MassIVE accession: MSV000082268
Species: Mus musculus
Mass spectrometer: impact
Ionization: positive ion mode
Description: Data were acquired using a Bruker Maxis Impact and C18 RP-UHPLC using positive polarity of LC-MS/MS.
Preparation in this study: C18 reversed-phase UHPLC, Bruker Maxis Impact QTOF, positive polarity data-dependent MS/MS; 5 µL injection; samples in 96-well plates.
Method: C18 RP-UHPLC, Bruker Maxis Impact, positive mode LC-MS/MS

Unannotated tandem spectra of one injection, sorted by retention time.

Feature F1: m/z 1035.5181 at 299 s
120.0778 24
159.1093 10
187.1046 10
212.1347 11
226.1133 15
231.1639 9
278.1443 13
295.1333 15
296.1535 15
323.1637 42
324.1661 10
367.2264 9
392.1830 59
393.1864 15
395.2191 19
410.1938 34
491.2507 30
492.2516 11
509.2576 11
526.2579 18
543.3027 14
640.3517 100
641.3531 34
642.3533 9
673.3210 14
809.3585 13
922.4407 12
942.8050 11

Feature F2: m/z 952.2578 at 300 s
197.1216 20
217.1301 28
226.1136 26
227.0981 67
231.1643 26
235.1391 22
245.1224 19
263.1317 24
326.1625 52
340.1541 71
342.1732 29
365.2099 31
409.2327 21
453.2331 25
455.2537 36
457.2552 80
458.2570 21
507.2464 20
583.3097 100
584.3131 35
609.3217 22
638.3370 37
809.4025 27
834.4528 20
867.9464 23
871.4517 19
908.4619 22
933.5169 26

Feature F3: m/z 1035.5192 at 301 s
120.0776 26
159.1097 10
195.1079 8
212.1342 8
226.1133 12
278.1445 10
295.1335 11
295.1693 8
296.1524 16
313.1449 9
323.1634 42
367.2256 8
382.1993 9
392.1841 54
393.1862 13
395.2198 20
410.1939 33
411.1961 9
491.2488 26
509.2610 10
526.2573 18
543.3023 15
640.3515 100
641.3528 30
673.3186 15
809.3563 12
922.4418 13
942.8009 12

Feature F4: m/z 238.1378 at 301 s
109.0631 7
136.1097 19
148.0717 15
150.1245 5
178.1183 100
179.1209 9
238.1364 8

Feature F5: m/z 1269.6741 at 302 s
197.1238 10
199.1044 8
227.0965 38
296.1922 11
308.1895 10
326.1630 36
340.1541 15
342.1721 12
395.2556 8
409.2349 9
455.2556 16
457.2558 100
458.2588 23
537.2928 9
583.3107 66
584.3116 22
585.3138 15
638.3384 25
639.3361 8
867.9415 8
868.4431 9
871.4501 11
933.5095 8
1032.5852 24
1033.5857 12
1039.5583 35
1040.5608 20
1041.5643 8

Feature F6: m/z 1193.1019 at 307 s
105.0636 21
169.1295 7
181.0558 10
197.1224 8
216.0933 58
231.1644 6
285.1134 19
302.1640 7
303.1236 29
323.1658 14
326.1603 9
392.1846 18
395.2177 9
398.1938 15
410.1951 22
412.2112 8
416.2069 11
481.2621 7
491.2503 15
499.2440 8
509.2644 13
517.2542 12
526.2593 13
543.3004 12
640.3518 100
641.3535 24
642.3631 8
673.3257 9

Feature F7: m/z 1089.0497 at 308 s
120.0779 32
187.1026 14
187.1413 27
201.1199 13
212.1335 20
219.1320 16
226.1119 24
295.1338 16
295.1715 19
296.1529 20
313.1440 15
323.1638 58
324.1625 14
392.1848 85
393.1855 19
395.2192 31
410.1944 51
428.2006 16
442.2198 14
491.2484 55
492.2550 18
509.2614 26
526.2585 26
527.2661 20
640.3525 100
641.3550 36
673.3249 19
840.4647 18

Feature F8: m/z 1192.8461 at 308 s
105.0632 15
120.0782 10
181.0572 9
197.1248 8
199.0664 11
216.0932 60
285.1143 21
296.1523 7
303.1215 32
323.1632 21
326.1630 13
392.1836 16
394.1966 7
395.2164 8
398.1949 21
410.1901 17
412.2115 7
416.2042 10
481.2282 7
491.2499 17
499.2367 10
509.2579 12
517.2498 9
526.2567 13
543.2975 11
612.3170 7
640.3524 100
641.3541 36

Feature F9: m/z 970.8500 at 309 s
86.0946 49
136.0724 57
169.1296 61
183.1447 64
197.1233 45
211.1391 79
219.0750 53
231.1654 100
247.0692 50
258.1033 32
292.1237 44
310.2058 30
339.1966 95
344.1193 45
405.2087 25
410.2298 40
421.1609 33
441.2963 47
457.2003 28
557.2946 31
585.2553 29
656.2922 53
670.3748 46
730.9349 31
731.4370 31
783.4559 36
803.3564 34
916.4395 38

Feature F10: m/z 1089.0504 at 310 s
120.0784 30
187.1392 32
212.1351 21
215.1350 16
226.1122 16
295.1328 22
296.1517 17
323.1634 62
324.1653 14
367.2259 15
382.2007 21
392.1826 92
393.1862 20
395.2207 30
410.1955 55
411.1974 19
428.2061 17
481.2650 16
491.2490 67
492.2513 23
509.2597 30
526.2573 35
543.3044 14
640.3489 100
641.3546 36
673.3212 27
840.4623 25
841.4650 17

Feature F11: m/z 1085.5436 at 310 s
120.0783 29
173.1234 14
187.1389 27
212.1352 17
219.1299 15
226.1133 24
278.1431 18
295.1324 18
296.1545 16
313.1450 18
323.1652 63
382.1998 14
392.1831 92
393.1873 25
395.2164 25
410.1934 63
428.2054 21
481.2657 15
487.2780 16
491.2489 65
492.2525 15
509.2612 28
526.2590 28
640.3499 100
641.3549 36
673.3192 27
840.4657 26
942.7966 14

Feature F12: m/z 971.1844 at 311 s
70.0649 24
86.0943 38
136.0726 54
169.1286 64
183.1461 58
197.1226 42
211.1386 57
219.0753 41
231.1642 88
247.0685 41
258.1031 33
292.1228 29
339.1934 100
344.1196 46
410.2319 38
421.1636 41
441.2948 46
457.1969 24
557.2933 24
585.2505 31
615.8522 24
656.2908 25
670.3702 34
730.9334 22
783.4583 21
803.3582 24
916.4393 29
917.4386 23

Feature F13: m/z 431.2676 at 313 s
107.0809 2
119.0757 2
135.1148 2
147.1037 2
355.2543 9
356.2559 4
357.2647 3
373.2634 9
374.2654 3
375.2744 3
393.2021 2
401.2249 2
411.2092 8
413.2597 3
419.2358 4
420.2417 3
429.2244 6
431.2678 100

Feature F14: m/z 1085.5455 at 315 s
72.0800 17
120.0781 32
159.1107 14
187.1043 18
187.1399 32
212.1361 20
215.1327 15
219.1304 18
226.1137 16
295.1351 22
296.1522 16
323.1643 66
392.1833 100
393.1885 19
394.2012 16
395.2210 27
410.1963 60
463.2549 17
481.2659 18
491.2520 62
492.2532 15
509.2600 33
526.2596 30
622.3429 15
640.3516 81
641.3550 20
673.3207 25
840.4639 22

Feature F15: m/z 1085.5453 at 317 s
120.0788 22
187.1033 20
187.1392 30
201.1187 16
219.1305 27
226.1128 15
295.1333 29
295.1709 18
296.1573 15
323.1629 67
324.1660 17
367.2267 16
382.1969 15
392.1828 100
393.1852 23
395.2189 28
410.1939 55
442.2189 20
481.2647 15
491.2468 48
492.2562 15
509.2561 23
526.2619 30
622.3448 21
640.3521 85
641.3515 32
673.3212 19
840.4572 29

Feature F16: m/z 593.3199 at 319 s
124.0731 6
180.0981 100
181.1016 10
303.1636 60
304.1667 13
343.1579 18
344.1639 12
345.1693 3
468.2382 13
469.2418 4

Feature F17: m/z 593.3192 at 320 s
124.0727 4
180.0977 100
181.1009 11
303.1635 31
304.1670 5
343.1543 7
344.1649 5
345.1716 3
468.2402 3
470.2555 6

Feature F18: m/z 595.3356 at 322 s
124.0733 6
180.0977 100
181.1015 12
303.1635 52
304.1671 11
343.1581 9
344.1653 6
345.1694 2
468.2389 7
470.2518 3

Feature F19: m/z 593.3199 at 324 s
124.0728 8
180.0981 100
181.1014 12
303.1638 51
304.1668 10
343.1579 12
344.1646 8
345.1706 2
468.2390 8
469.2433 2

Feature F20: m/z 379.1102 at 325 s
107.0465 52
139.0354 18
141.0154 4
147.0410 6
153.0146 9
163.0352 25
165.0144 94
166.0207 5
169.0436 4
181.0458 100
183.0255 17
191.0281 4
193.0480 12
273.0685 18
275.0852 7
285.0698 13
287.0861 8

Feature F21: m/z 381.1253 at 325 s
107.0472 72
108.0543 7
139.0376 17
163.0360 34
165.0146 41
166.0171 5
169.0456 8
181.0455 100
182.0514 6
183.0265 5
193.0452 12
269.0696 7
273.0695 9
275.0848 6
287.0866 16

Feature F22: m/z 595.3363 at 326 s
180.0979 100
181.1012 11
303.1637 20
304.1673 4
305.1785 4
470.2551 3

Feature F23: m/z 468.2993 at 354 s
86.0938 3
104.1046 24
124.9972 8
184.0692 100
185.0731 8
186.0728 2
258.1046 4
285.2359 4
450.2878 6
468.3004 18

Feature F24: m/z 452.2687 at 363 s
83.0840 2
95.0850 3
107.0840 2
121.0968 3
135.1113 5
155.0068 5
219.2092 3
237.2179 4
280.2573 20
281.2621 4
311.2518 100
312.2553 28
313.2588 4

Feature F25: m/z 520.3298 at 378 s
86.0955 4
104.1051 20
124.9976 7
184.0697 100
185.0725 6
258.1050 3
337.2676 3
502.3192 4
520.3296 19

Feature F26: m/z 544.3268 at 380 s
86.0966 7
104.1061 14
124.9966 4
184.0697 100
185.0697 9
355.2541 5
483.2376 13
544.3265 19

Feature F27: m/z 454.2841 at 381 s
85.1004 5
95.0846 7
135.0787 5
149.0899 5
239.2309 8
257.1360 5
257.2407 6
275.1498 12
282.2737 6
311.2513 13
313.2674 100
314.2701 25
337.2075 6
452.3301 5

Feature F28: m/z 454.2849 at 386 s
95.0841 2
155.0067 6
173.0179 3
239.2319 4
282.2737 15
283.2771 5
313.2680 100
314.2712 26
315.2764 3

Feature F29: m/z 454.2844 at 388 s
95.0842 3
155.0070 4
239.2337 3
282.2738 18
283.2774 5
313.2681 100
314.2711 23

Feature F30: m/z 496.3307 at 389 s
86.0954 4
104.1053 19
124.9977 7
184.0699 100
185.0731 6
258.1051 3
313.2687 6
478.3195 5
496.3312 19

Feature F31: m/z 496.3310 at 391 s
86.0954 4
104.1052 22
124.9980 7
184.0698 100
185.0733 6
258.1052 3
313.2674 5
478.3186 4
496.3298 15

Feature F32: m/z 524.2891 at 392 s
88.0379 6
95.0829 3
97.0988 4
98.9825 5
106.0477 6
121.0999 2
135.1135 3
155.0063 10
173.0157 11
184.0707 10
185.0731 3
247.2387 3
265.2487 11
306.2730 2
339.2835 100
340.2862 24
341.2898 3
352.2766 12
353.2809 4
419.2475 3

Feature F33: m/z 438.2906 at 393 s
84.0789 2
155.0080 3
266.2798 100
267.2827 25
284.2895 22
285.2930 5
364.2539 7
420.2815 4
438.2913 6

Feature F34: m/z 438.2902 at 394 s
149.0946 4
266.2799 100
267.2832 27
268.2838 3
284.2901 14
285.2919 4
335.1756 4
364.2574 5
420.2805 4
438.2931 6

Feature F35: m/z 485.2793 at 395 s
98.9832 5
109.0991 2
155.0070 13
173.0168 5
239.2325 2
313.2680 100
314.2716 24

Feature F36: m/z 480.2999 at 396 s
83.0841 2
95.0845 3
97.0985 3
98.9824 4
109.1003 3
149.0926 7
155.0082 7
173.0172 6
247.2401 2
265.2484 4
308.2907 19
309.2931 5
313.2673 35
339.2831 100
340.2865 30
341.2909 2

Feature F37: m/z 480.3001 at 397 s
95.0842 2
98.9822 2
121.0993 2
135.1146 3
155.0069 4
173.0168 2
265.2487 3
308.2891 17
309.2923 5
339.2834 100
340.2870 27
341.2904 3

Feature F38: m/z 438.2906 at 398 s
98.9828 3
155.0073 6
266.2793 100
267.2831 23
284.2899 23
285.2913 6
364.2552 7
420.2786 5
438.2910 10

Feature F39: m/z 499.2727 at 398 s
120.9649 6
136.9284 3
145.9924 4
184.0710 16
195.0008 9
210.9662 9
228.9728 3
246.9840 4
308.9395 7
339.2133 6
339.2830 36
340.2843 6
361.2636 4
379.2750 7
419.1804 5
437.1817 6
441.2269 14
442.2340 5
457.1926 7
459.2405 100
460.2437 13
467.2902 6
475.2032 56
476.2091 14
477.2087 5
483.3414 5
493.2125 6
497.3146 15

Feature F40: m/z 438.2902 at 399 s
155.0089 6
266.2796 100
267.2833 23
284.2896 20
285.2920 5
364.2541 5
420.2793 4
438.2916 7

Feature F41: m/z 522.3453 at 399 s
104.1050 18
124.9974 6
184.0704 100
185.0725 5
339.2852 4
504.3375 5
505.3387 2
522.3483 22

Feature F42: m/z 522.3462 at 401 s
86.0966 3
104.1055 24
124.9978 7
184.0701 100
185.0726 7
258.1076 3
339.2833 4
504.3382 4
522.3467 22

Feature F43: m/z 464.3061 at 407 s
142.0216 2
149.0942 5
155.0067 10
165.0884 3
292.2954 100
293.2979 29
310.3073 25
311.3078 7
355.2118 5
390.2719 9
391.2733 5
446.2982 6
464.3049 10

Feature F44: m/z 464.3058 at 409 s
109.0992 6
123.1197 6
149.0950 11
155.0026 8
292.2946 100
293.2995 32
310.3071 33
311.3056 10
355.2096 10
390.2697 10
403.2299 5
446.2924 8
464.3025 13

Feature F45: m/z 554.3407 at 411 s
95.0806 3
126.0192 23
151.0733 100
152.0777 9
175.1104 9
177.0867 5
189.1257 5
191.1051 24
192.1068 4
203.1404 3
205.1185 11
219.1326 3
334.1975 3
404.2754 6
405.2780 2
411.3205 3
429.3309 5
430.3322 3

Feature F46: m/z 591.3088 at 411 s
124.0750 2
180.0991 39
181.1016 4
273.1598 2
299.1351 3
301.1499 100
302.1518 28
303.1644 14
304.1695 6
442.2236 12
443.2246 2
460.2300 3
466.2266 14
467.2299 3

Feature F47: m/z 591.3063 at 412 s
124.0721 4
180.0994 43
181.0990 4
299.1375 5
301.1506 100
302.1532 26
303.1631 16
304.1705 4
442.2238 6
466.2269 14
467.2265 5

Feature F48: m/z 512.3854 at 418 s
102.0880 4
123.1129 17
128.1042 4
255.2250 42
256.2306 8
312.2852 100
313.2870 20
339.3055 4
353.1962 4
451.2673 4
512.3856 14

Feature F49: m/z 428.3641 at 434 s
85.0280 16
95.0855 5
121.0966 5
149.0948 13
285.1685 5
303.1810 33
304.1805 5
309.2722 100
310.2778 24
311.2766 5
317.1727 16
321.2048 5
323.1916 6
335.1806 18
339.2162 13
355.2018 6
357.2280 8
426.3520 13
428.3599 14

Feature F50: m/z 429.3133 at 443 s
137.0922 4
163.0798 5
165.0882 100
166.0932 9
205.1225 7
355.2086 9
371.1795 11
373.2246 8
429.3112 38

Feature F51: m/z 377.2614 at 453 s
81.0681 6
93.0693 6
109.1004 6
112.0267 14
118.9966 2
119.0851 3
121.0967 3
131.0000 25
134.1026 3
135.1138 3
149.0091 43
150.0157 6
153.0023 3
167.0202 21
197.1160 5
206.1212 4
223.0458 8
245.2240 3
263.2302 4
319.1889 15
320.1936 4
337.1998 76
338.2032 33
339.2065 6
341.1911 4
355.2115 14
356.2141 5
377.2618 100
